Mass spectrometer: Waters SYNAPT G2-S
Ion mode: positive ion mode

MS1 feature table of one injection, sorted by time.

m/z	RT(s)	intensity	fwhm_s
151.123	61	1.4e3	40
223.217	61	1.2e3	15
500.321	61	1.1e3	27
771.480	64	2.4e3	32
351.253	64	1.9e3	45
788.476	64	1.8e3	15
728.454	64	1.6e3	38
305.247	64	1.4e3	34
876.531	64	1.3e3	19
964.583	64	1.3e3	21
150.112	66	2.4e3	296
351.255	66	1.7e3	17
302.248	66	1.7e3	100
340.259	66	1.4e3	45
648.380	66	1.4e3	40
503.330	66	1.3e3	11
133.102	66	1.2e3	17
749.464	68	2.0e3	45
609.281	68	1.8e3	36
233.078	68	1.7e3	49
1172.709	68	1.7e3	58
662.414	68	1.5e3	43
168.048	70	2.8e3	357
255.232	70	1.9e3	13
337.235	70	1.7e3	104
276.171	70	1.4e3	36
260.094	70	1.3e3	10
588.369	70	1.3e3	21
579.862	70	1.2e3	12
621.441	70	1.2e3	23
746.459	72	2.8e3	6
400.341	72	2.8e3	19
315.180	72	2.4e3	10
271.154	72	2.3e3	36
577.368	72	1.9e3	95
1025.624	72	1.4e3	53
158.096	72	1.4e3	49
614.940	72	1.4e3	21
789.613	72	1.2e3	27
584.472	74	2.3e3	32
540.446	74	2.2e3	30
296.295	74	2.2e3	11
628.500	74	2.0e3	15
648.436	74	1.7e3	34
1156.699	74	1.4e3	27
1129.685	74	1.2e3	38
685.282	76	2.0e3	30
629.457	76	1.6e3	25
407.189	76	1.4e3	34
1125.828	78	3.2e3	22
313.273	78	2.4e3	21
316.264	78	2.3e3	62
521.331	78	1.8e3	15
727.951	78	1.7e3	43
1112.673	78	1.5e3	38
137.096	78	1.3e3	15
683.970	78	1.3e3	15
231.251	78	1.3e3	13
109.076	78	1.2e3	62
650.970	78	1.2e3	21
533.342	80	2.0e3	34
551.346	80	1.9e3	32
676.422	80	1.8e3	110
547.336	80	1.8e3	40
1085.659	80	1.6e3	49
662.459	80	1.5e3	21
800.058	80	1.3e3	21
468.389	83	2.1e3	19
144.982	83	1.6e3	87
565.856	83	1.4e3	23
221.138	83	1.3e3	15
1101.729	85	1.6e3	13
353.266	85	1.4e3	49
256.263	85	1.3e3	40
164.128	87	1.7e3	151
195.150	87	1.4e3	40
242.284	87	1.3e3	9
161.096	87	1.3e3	34
310.235	87	1.2e3	19
274.217	87	1.2e3	15
331.214	89	1.7e3	21
735.984	91	2.5e3	38
719.946	91	2.3e3	185
437.235	91	1.8e3	21
760.464	91	1.4e3	25
230.165	93	2.1e3	168
722.504	93	1.7e3	27
1013.675	93	1.3e3	10
766.531	93	1.1e3	15
223.217	93	1.1e3	25
588.369	95	1.3e3	19
516.304	95	1.2e3	17
97.076	98	1.6e3	60
953.581	98	1.5e3	58
465.339	100	1.9e3	47
692.463	100	1.7e3	66
639.946	100	1.6e3	25
964.584	100	1.2e3	34
300.290	102	2.7e3	9
584.278	102	2.3e3	43
737.263	102	2.2e3	174
684.428	102	1.9e3	74
665.465	102	1.5e3	58
661.487	102	1.1e3	19
1140.819	104	3.0e3	68
563.402	104	1.5e3	13
612.505	104	1.5e3	34
572.934	104	1.4e3	28
321.131	104	1.0e3	11
551.345	106	2.1e3	30
660.437	106	2.0e3	54
233.079	106	1.7e3	117
668.983	106	1.7e3	16
651.468	106	1.7e3	51
590.425	106	1.6e3	34
263.146	106	1.5e3	23
969.651	106	1.4e3	25
121.029	106	1.3e3	58
479.332	106	1.3e3	13
547.336	109	2.2e3	28
409.276	109	2.1e3	24
431.241	109	2.0e3	79
394.301	109	1.7e3	13
453.210	109	1.5e3	51
720.446	109	1.4e3	25
173.080	109	1.0e3	13
625.922	111	1.5e3	15
1129.687	111	1.4e3	34
1085.659	111	1.4e3	10
276.728	111	1.4e3	21
482.861	111	1.2e3	27
533.342	111	1.2e3	12
394.328	113	1.6e3	14
565.855	113	1.4e3	21
221.138	113	1.3e3	17
661.960	115	1.6e3	40
706.439	115	1.6e3	32
695.495	115	1.3e3	11
669.948	117	2.3e3	26
711.438	117	1.8e3	9
610.383	117	1.7e3	123
483.364	117	1.7e3	64
698.436	117	1.7e3	87
646.970	117	1.5e3	23
566.928	117	1.4e3	64
351.254	119	2.0e3	25
225.179	119	1.6e3	106
465.318	119	1.3e3	19
692.463	121	1.6e3	9
600.468	121	1.5e3	26
139.087	121	1.2e3	19
468.388	124	2.2e3	58
920.559	124	1.7e3	32
572.932	124	1.5e3	11
173.080	124	1.3e3	17
830.548	124	1.3e3	17
1069.653	124	1.3e3	17
151.123	126	1.6e3	14
621.439	128	1.6e3	34
305.247	128	1.5e3	56
722.502	128	1.4e3	45
158.096	128	1.3e3	23
283.175	128	1.2e3	23
763.473	128	1.2e3	15
477.309	128	1.1e3	19
719.447	130	2.3e3	19
662.414	130	1.9e3	119
1085.660	130	1.7e3	59
733.452	130	1.5e3	27
481.296	130	1.4e3	36
200.074	130	1.4e3	92
555.353	130	1.4e3	26
929.665	130	1.2e3	15
376.319	132	1.2e3	13
684.427	134	1.8e3	25
579.862	134	1.7e3	100
1112.673	134	1.7e3	54
316.264	134	1.6e3	83
1025.626	134	1.4e3	16
672.980	134	1.4e3	32
624.956	134	1.3e3	19
385.179	134	1.2e3	14
325.272	134	1.2e3	19
374.303	136	1.5e3	25
227.176	138	1.4e3	49
735.984	138	1.3e3	15
451.303	140	1.4e3	13
749.964	142	2.0e3	89
821.572	142	1.6e3	51
340.259	142	1.5e3	43
516.302	142	1.5e3	30
789.611	145	2.1e3	43
543.339	145	1.9e3	119
893.545	145	1.4e3	29
660.939	145	1.2e3	13
741.959	145	1.1e3	45
727.951	147	2.1e3	158
648.380	147	1.5e3	17
705.511	147	1.4e3	49
668.981	147	1.4e3	64
